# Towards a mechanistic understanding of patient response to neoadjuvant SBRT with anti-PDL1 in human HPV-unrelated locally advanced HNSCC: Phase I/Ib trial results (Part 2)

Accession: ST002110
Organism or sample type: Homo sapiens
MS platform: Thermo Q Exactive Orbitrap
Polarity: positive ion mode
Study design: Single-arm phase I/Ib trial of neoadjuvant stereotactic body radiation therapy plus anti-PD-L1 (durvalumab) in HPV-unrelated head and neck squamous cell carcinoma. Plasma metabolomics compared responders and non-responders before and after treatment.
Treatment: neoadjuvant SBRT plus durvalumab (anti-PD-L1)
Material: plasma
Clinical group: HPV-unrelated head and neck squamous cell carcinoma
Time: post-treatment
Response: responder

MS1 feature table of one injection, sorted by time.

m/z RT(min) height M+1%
105.042 2.21 2.9e5 -
100.112 2.21 4.1e3 -
609.287 2.22 1.6e5 -
281.164 2.22 5.1e4 11
375.288 2.22 2.4e4 -
429.372 2.22 2.2e4 -
129.958 2.22 2.1e4 -
145.024 2.22 1.4e4 -
304.299 2.22 1.0e4 -
829.553 2.22 9.9e3 -
786.653 2.22 8.7e3 -
833.584 2.22 7.5e3 -
794.602 2.22 5.3e3 -
81.045 2.23 7.9e4 -
113.071 2.23 6.7e4 -
95.060 2.23 1.9e4 -
430.377 2.23 1.2e4 -
359.240 2.23 6.4e3 -
354.284 2.24 1.1e4 -
106.951 2.24 4.5e3 -
451.229 2.25 2.5e5 25
446.274 2.25 2.1e5 23
429.247 2.25 6.9e4 -
474.305 2.25 6.3e4 -
80.948 2.25 4.7e4 -
253.227 2.26 2.6e4 -
173.941 2.26 2.1e4 -
846.504 2.26 4.9e3 -
226.011 2.27 5.1e3 -
144.923 2.28 8.9e3 -
75.100 2.29 5.1e3 -
637.318 2.30 3.2e5 35
632.363 2.30 1.8e5 33
171.943 2.31 3.8e4 -
526.292 2.31 2.0e4 -
186.008 2.31 1.8e4 -
148.981 2.31 1.2e4 -
729.588 2.31 9.3e3 -
132.531 2.31 9.1e3 -
65.019 2.31 7.2e3 -
144.933 2.33 1.4e4 -
104.959 2.33 4.0e4 -
828.551 2.33 1.9e4 -
236.997 2.33 1.5e4 -
848.523 2.33 1.2e4 -
846.504 2.33 1.1e4 -
759.635 2.33 9.7e3 -
844.490 2.33 9.6e3 -
821.493 2.33 7.1e3 -
806.567 2.34 7.8e4 58
833.586 2.34 1.5e4 -
835.602 2.34 1.1e4 -
766.572 2.34 5.3e3 -
129.958 2.35 1.9e4 -
830.564 2.35 1.1e4 -
217.979 2.35 7.4e3 -
132.003 2.35 1.8e4 -
144.838 2.35 1.2e4 -
144.941 2.35 1.1e4 -
130.159 2.36 5.7e3 -
81.045 2.37 1.8e5 -
113.071 2.37 1.3e5 -
95.060 2.37 4.7e4 -
179.092 2.37 3.7e4 -
166.097 2.37 1.8e4 -
125.071 2.37 1.1e4 -
74.096 2.38 8.7e4 -
90.977 2.38 4.7e4 -
88.112 2.38 2.9e4 -
158.964 2.38 1.1e4 -
112.020 2.38 5.8e3 -
502.292 2.39 3.2e4 21
144.934 2.39 1.1e4 -
104.107 2.39 2.3e4 -
524.274 2.39 9.4e3 -
145.040 2.39 8.9e3 -
665.350 2.41 4.4e5 34
660.394 2.41 1.9e5 39
688.425 2.41 2.9e4 -
144.935 2.41 1.0e4 -
111.522 2.41 8.6e3 -
766.572 2.41 6.3e3 -
82.945 2.43 3.4e4 -
283.262 2.43 2.3e4 -
104.959 2.43 2.3e4 -
327.250 2.43 1.7e4 -
79.990 2.43 9.1e3 -
103.131 2.43 8.0e3 -
355.081 2.43 7.0e3 -
96.922 2.43 6.4e3 -
226.216 2.43 4.2e3 -
636.757 2.43 3.9e3 -
102.947 2.43 3.3e3 -
121.974 2.43 3.5e4 -
322.294 2.43 8.2e3 -
88.068 2.43 5.9e3 -
87.092 2.43 2.6e3 -
493.276 2.44 8.3e3 -
796.074 2.44 4.9e3 -
299.257 2.45 7.2e3 -
80.948 2.46 1.0e5 -
307.274 2.46 7.2e4 22
488.320 2.46 6.1e3 -
84.044 2.46 3.5e3 -
524.370 2.47 3.7e4 28
104.107 2.47 1.9e4 -
84.057 2.47 1.3e4 -
375.250 2.47 8.2e3 -
846.484 2.47 7.7e3 -
145.040 2.47 6.0e3 -
106.950 2.47 4.9e3 -
140.068 2.47 3.8e3 -
119.089 2.47 3.6e3 -
107.070 2.47 2.8e3 -
81.045 2.47 7.4e4 -
113.071 2.47 6.9e4 -
546.351 2.47 1.1e4 35
370.295 2.47 6.9e3 -
110.071 2.47 6.0e3 -
312.325 2.47 4.5e3 -
281.258 2.47 3.5e3 -
478.292 2.48 2.4e4 28
179.093 2.48 2.0e4 -
500.274 2.48 7.3e3 -
518.321 2.48 6.0e3 -
542.323 2.48 5.9e3 -
807.067 2.48 5.3e3 -
510.354 2.48 3.9e3 -
112.518 2.48 2.5e3 -
792.587 2.51 6.2e3 -
782.061 2.51 4.4e3 -
528.307 2.51 4.2e3 -
834.599 2.52 2.4e4 -
838.508 2.52 9.7e3 34
754.536 2.52 4.8e3 -
773.587 2.52 4.2e3 -
744.553 2.52 4.0e3 -
497.342 2.52 3.7e3 -
742.536 2.52 3.2e3 -
140.996 2.52 3.1e3 -
368.424 2.52 2.7e3 -
832.582 2.53 2.5e4 -
726.560 2.53 9.1e3 39
76.039 2.53 3.7e3 -
746.603 2.53 2.9e3 -
733.613 2.53 2.8e3 -
747.572 2.53 2.1e3 -
81.045 2.54 6.4e4 -
113.071 2.54 4.4e4 -
637.304 2.54 1.7e4 -
654.331 2.54 1.5e4 -
74.060 2.54 1.3e4 -
132.035 2.54 7.3e3 -
110.071 2.54 6.1e3 -
467.372 2.54 5.8e3 -
148.981 2.54 3.0e3 -
148.993 2.54 2.9e3 -
256.299 2.54 2.7e3 -
240.232 2.55 5.7e3 -
798.538 2.55 3.9e3 -
123.941 2.55 3.8e3 -
838.627 2.55 3.4e3 -
132.102 2.55 3.1e3 -
802.535 2.55 3.1e3 -
144.931 2.55 2.8e3 -
184.069 2.55 2.8e3 -
135.084 2.55 2.7e3 -
112.020 2.55 2.7e3 -
808.638 2.55 2.7e3 -
793.591 2.55 2.5e3 -
142.123 2.55 2.3e3 -
780.551 2.56 8.8e4 -
804.551 2.56 4.6e4 57
789.618 2.56 1.4e4 -
705.582 2.56 1.2e4 -
759.635 2.56 1.1e4 -
812.670 2.56 1.0e4 -
184.073 2.56 9.4e3 -
836.614 2.56 9.4e3 -
111.522 2.56 7.1e3 -
746.568 2.56 4.8e3 -
821.529 2.56 2.2e3 -
104.959 2.56 9.2e3 -
139.915 2.56 6.7e3 -
129.958 2.56 4.7e3 -
723.540 2.56 3.1e3 -
106.001 2.56 3.0e3 -
790.571 2.56 2.9e3 -
250.177 2.56 2.1e3 -
98.984 2.57 2.6e3 -
123.971 2.58 1.4e4 -
122.924 2.58 7.3e3 -
256.263 2.58 5.5e3 -
112.896 2.58 5.1e3 -
106.950 2.58 4.4e3 -
145.031 2.58 2.9e3 -
130.050 2.58 2.4e3 -
135.003 2.58 2.3e3 -
366.373 2.58 2.1e3 -
184.985 2.59 2.4e4 -
224.146 2.59 1.5e4 -
104.107 2.59 1.3e4 -
809.650 2.59 3.8e3 -
179.933 2.59 2.6e3 -
504.307 2.59 2.1e3 -
757.621 2.60 6.6e3 -
518.322 2.60 5.9e3 -
837.618 2.60 4.3e3 -
822.539 2.60 3.8e3 -
614.776 2.60 3.5e3 -
840.518 2.60 3.4e3 -
728.558 2.60 2.2e3 -
766.536 2.60 2.2e3 -
227.154 2.60 1.6e3 -
163.098 2.61 1.7e4 -
179.093 2.61 1.4e4 -
90.507 2.61 5.7e3 -
336.326 2.61 5.3e3 -
796.075 2.61 5.1e3 54
744.588 2.61 4.5e3 49
91.505 2.61 2.8e3 -
133.960 2.61 2.6e3 -
858.596 2.61 2.5e3 -
112.519 2.61 2.0e3 -
767.067 2.61 1.9e3 -
810.600 2.62 9.7e4 -
703.574 2.62 9.3e4 -
785.588 2.62 5.5e4 -
675.543 2.62 2.9e4 -
835.664 2.62 7.6e3 -
593.333 2.62 7.3e3 -
796.617 2.62 6.5e3 -
760.640 2.62 5.9e3 -
689.559 2.62 5.7e3 -
209.013 2.62 5.0e3 -
600.467 2.62 4.3e3 -
862.509 2.62 4.0e3 -
799.668 2.62 4.0e3 -
140.991 2.62 3.0e3 -
182.022 2.62 2.9e3 -
724.526 2.62 2.7e3 -
163.001 2.62 2.6e3 -
751.573 2.62 2.2e3 -
285.334 2.62 2.2e3 -
140.082 2.62 3.6e4 -
98.071 2.62 1.3e4 -
786.655 2.62 1.0e4 -
120.055 2.62 4.8e3 -
132.035 2.62 4.8e3 -
283.263 2.63 9.8e3 -
556.441 2.63 7.1e3 -
591.318 2.63 3.6e3 -
165.113 2.63 2.3e3 -
772.618 2.63 1.9e3 -
512.415 2.64 6.5e3 -
785.651 2.65 2.1e4 -
468.389 2.65 1.5e4 -
352.321 2.65 7.1e3 -
473.344 2.65 5.6e3 -
794.060 2.65 4.3e3 -
753.588 2.65 4.2e3 -
615.486 2.65 3.6e3 -
677.549 2.65 3.3e3 -
781.617 2.65 3.3e3 -
820.581 2.65 3.2e3 -
857.585 2.65 2.9e3 -
519.326 2.65 2.8e3 -
178.949 2.65 2.7e3 -
702.535 2.65 2.6e3 -
820.617 2.65 2.5e3 -
116.143 2.65 2.2e3 -
890.539 2.65 2.1e3 -
547.357 2.65 2.1e3 -
104.107 2.66 2.2e4 -
424.363 2.66 1.1e4 -
380.337 2.66 8.0e3 -
429.318 2.66 7.0e3 -
148.993 2.66 3.8e3 -
90.072 2.66 3.7e3 -
324.326 2.66 3.0e3 -
865.528 2.66 1.8e3 -
385.292 2.67 6.4e3 -
336.310 2.67 5.2e3 -
228.232 2.67 4.2e3 -
158.986 2.67 3.6e3 -
808.075 2.67 3.6e3 77
363.310 2.67 3.1e3 -
112.519 2.67 2.6e3 -
162.907 2.67 2.5e3 -
198.017 2.67 2.4e3 -
252.174 2.67 2.2e3 -
181.930 2.67 1.7e3 -
614.483 2.68 1.0e4 -
341.266 2.68 8.7e3 -
132.035 2.68 7.0e3 -
816.587 2.68 4.2e3 -
175.954 2.68 3.0e3 -
798.597 2.68 2.8e3 -
114.016 2.68 1.7e3 -
133.032 2.68 1.6e3 -
570.457 2.69 1.3e4 32
544.339 2.69 2.0e4 40
176.953 2.69 4.7e3 -
770.061 2.69 2.6e3 -
297.240 2.69 2.6e3 -
217.979 2.70 7.9e3 -
494.324 2.70 7.6e3 37
300.289 2.70 7.6e3 -
566.321 2.70 6.0e3 -
429.372 2.70 1.9e3 -
568.339 2.71 3.1e4 33
807.633 2.71 4.9e3 -
91.006 2.71 4.4e3 -
770.566 2.71 4.0e3 61
797.085 2.71 2.3e3 -
834.654 2.71 2.3e3 -
758.569 2.72 2.9e5 47
782.568 2.72 2.2e5 48
760.584 2.72 1.7e5 39
786.600 2.72 1.6e5 -
784.583 2.72 1.3e5 -
394.352 2.72 5.6e4 20
139.988 2.72 5.0e4 -
811.604 2.72 4.9e4 67
399.308 2.72 4.6e4 21
355.281 2.72 4.5e4 22
438.378 2.72 4.3e4 26
781.555 2.72 4.2e4 -
788.612 2.72 4.1e4 -
443.334 2.72 3.8e4 25
482.404 2.72 3.6e4 32
813.683 2.72 3.2e4 -
731.605 2.72 2.4e4 44
526.431 2.72 2.3e4 30
181.014 2.72 2.2e4 -
794.605 2.72 1.9e4 -
377.326 2.72 1.6e4 24
333.299 2.72 1.6e4 25
487.360 2.72 1.4e4 26
676.546 2.72 1.2e4 -
734.568 2.72 1.0e4 46
79.990 2.72 9.9e3 -
122.924 2.72 9.9e3 -
787.663 2.72 9.5e3 -
163.133 2.72 9.3e3 -
590.321 2.72 9.0e3 -
228.007 2.72 7.6e3 -
139.915 2.72 6.3e3 -
421.352 2.72 5.9e3 -
658.509 2.72 5.7e3 -
730.593 2.72 5.7e3 -
531.386 2.72 5.5e3 -
311.255 2.72 5.5e3 -
856.582 2.72 5.1e3 -
112.896 2.72 4.6e3 -
106.950 2.72 4.6e3 -
839.512 2.72 4.0e3 -
575.412 2.72 3.9e3 -
706.590 2.72 3.9e3 -
422.383 2.72 3.5e3 -
123.941 2.72 3.3e3 -
817.590 2.72 3.2e3 -
717.590 2.72 3.2e3 -
378.357 2.72 3.1e3 -
822.538 2.72 2.8e3 -
106.001 2.72 2.6e3 -
619.438 2.72 2.1e3 -
467.372 2.72 2.0e3 -
103.075 2.72 1.6e3 -
84.064 2.73 1.0e5 2
111.020 2.73 7.4e4 6
118.086 2.73 4.6e4 -
111.519 2.73 3.7e4 -
350.326 2.73 3.5e4 23
223.988 2.73 2.2e4 -
226.012 2.73 1.5e4 -
84.057 2.73 1.4e4 -
186.981 2.73 1.1e4 -
795.573 2.73 7.1e3 -
133.530 2.73 3.1e3 -
172.956 2.73 2.7e3 -
289.273 2.73 2.7e3 -
250.177 2.73 2.6e3 -
690.562 2.73 2.4e3 -
100.011 2.73 1.7e3 -
700.528 2.73 1.6e3 -
148.112 2.73 1.6e3 -
131.533 2.74 5.6e4 -
185.983 2.74 1.0e4 -
152.047 2.74 4.7e3 -
148.087 2.74 3.0e3 -
371.256 2.74 2.0e3 -
179.093 2.74 1.2e4 -
163.098 2.74 8.5e3 -
122.071 2.74 8.0e3 -
161.082 2.74 5.6e3 -
135.067 2.74 3.1e3 -
124.050 2.74 2.8e3 -
199.015 2.74 2.2e3 -
178.949 2.74 1.6e3 -
